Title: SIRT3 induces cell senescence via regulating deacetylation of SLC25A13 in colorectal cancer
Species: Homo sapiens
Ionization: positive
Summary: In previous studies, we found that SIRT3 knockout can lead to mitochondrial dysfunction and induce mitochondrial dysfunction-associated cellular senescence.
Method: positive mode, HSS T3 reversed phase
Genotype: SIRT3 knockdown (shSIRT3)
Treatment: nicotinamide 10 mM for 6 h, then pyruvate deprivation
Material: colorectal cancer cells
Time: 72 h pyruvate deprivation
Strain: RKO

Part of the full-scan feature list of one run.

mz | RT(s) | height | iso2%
281.912 | 830 | 5.0e5 | -
425.760 | 830 | 4.5e5 | -
286.905 | 830 | 4.4e5 | -
259.893 | 830 | 4.0e5 | -
84.045 | 832 | 5.7e6 | -
227.982 | 832 | 1.8e6 | -
120.025 | 832 | 1.1e6 | -
217.997 | 832 | 4.1e5 | -
108.068 | 832 | 3.8e5 | -
128.950 | 834 | 2.0e6 | -
110.060 | 834 | 1.2e6 | -
143.039 | 834 | 9.4e5 | -
115.964 | 835 | 1.2e6 | -
633.949 | 835 | 5.3e5 | -
80.050 | 837 | 2.5e6 | -
111.984 | 837 | 9.8e5 | -
112.519 | 837 | 5.8e5 | -
201.975 | 837 | 5.5e5 | -
405.007 | 837 | 5.4e5 | -
90.008 | 837 | 4.8e5 | -
112.039 | 837 | 4.4e5 | -
172.996 | 838 | 5.7e5 | -
214.039 | 838 | 4.5e5 | -
328.914 | 838 | 4.2e5 | -
169.997 | 839 | 8.8e5 | -
120.025 | 839 | 8.3e5 | -
276.895 | 844 | 6.1e5 | -
115.964 | 850 | 1.4e6 | -
159.964 | 853 | 4.0e5 | -
126.955 | 858 | 3.8e5 | -
99.512 | 861 | 1.3e6 | -
110.522 | 873 | 3.7e5 | -
